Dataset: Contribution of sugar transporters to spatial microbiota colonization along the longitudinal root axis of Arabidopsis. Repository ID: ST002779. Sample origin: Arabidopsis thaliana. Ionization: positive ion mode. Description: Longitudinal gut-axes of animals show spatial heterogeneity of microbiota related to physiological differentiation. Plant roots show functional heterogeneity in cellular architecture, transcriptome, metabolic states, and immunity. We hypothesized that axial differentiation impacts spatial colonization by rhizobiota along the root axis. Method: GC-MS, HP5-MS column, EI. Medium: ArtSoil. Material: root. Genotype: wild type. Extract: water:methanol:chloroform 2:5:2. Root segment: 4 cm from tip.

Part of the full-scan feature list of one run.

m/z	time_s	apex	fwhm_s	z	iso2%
343.042	1489	3.6e3	2	-	-
207.166	1490	3.0e3	14	-	-
343.041	1492	3.4e3	2	-	-
255.026	1497	3.3e3	17	-	-
343.045	1498	3.2e3	12	-	-
343.049	1499	3.2e3	1	-	-
207.165	1502	3.0e3	2	-	-
343.051	1503	3.0e3	3	-	-
193.002	1504	4.3e3	19	-	-
343.046	1506	3.4e3	4	-	-
255.026	1506	3.1e3	27	-	-
326.979	1508	3.9e3	1	-	-
327.043	1509	7.9e3	2	-	-
225.051	1509	3.2e3	58	-	-
327.040	1510	8.6e3	6	1	-
193.000	1510	4.3e3	2	-	-
343.044	1511	3.3e3	6	-	-
207.165	1511	3.0e3	2	-	-
193.003	1513	4.1e3	10	-	-
343.043	1516	3.5e3	4	-	-
193.002	1518	4.1e3	7	-	-
327.042	1520	8.2e3	4	-	-
192.999	1521	4.1e3	1	-	-
221.092	1522	5.3e3	4	-	-
343.048	1523	3.0e3	2	-	-
328.042	1524	3.1e3	11	-	-
193.001	1524	4.3e3	6	-	-
328.040	1527	3.0e3	2	-	-
343.046	1531	3.0e3	3	-	-
328.044	1531	3.1e3	5	-	-
193.002	1532	3.8e3	8	-	-
255.027	1535	3.5e3	12	-	-
429.104	1537	1.6e4	5	1	29
207.167	1537	3.0e3	7	-	-
221.092	1537	1.2e4	4	1	15
295.114	1537	3.1e3	3	-	-
355.083	1537	1.8e4	5	1	24
327.039	1537	8.9e3	16	1	-
343.044	1537	3.9e3	11	-	-
295.112	1537	3.3e3	4	-	-
503.126	1538	5.8e3	5	-	-
207.164	1538	3.1e3	2	-	-
207.167	1541	3.0e3	7	-	-
316.211	1541	6.1e3	3	2	-
647.447	1542	1.4e4	3	1	12
662.472	1542	8.0e3	3	1	14
327.045	1544	7.7e3	2	-	-
193.000	1544	3.9e3	1	-	-
328.044	1548	3.0e3	11	-	-
343.042	1551	3.1e3	1	-	-
193.003	1551	4.0e3	13	-	-
343.044	1554	3.1e3	2	-	-
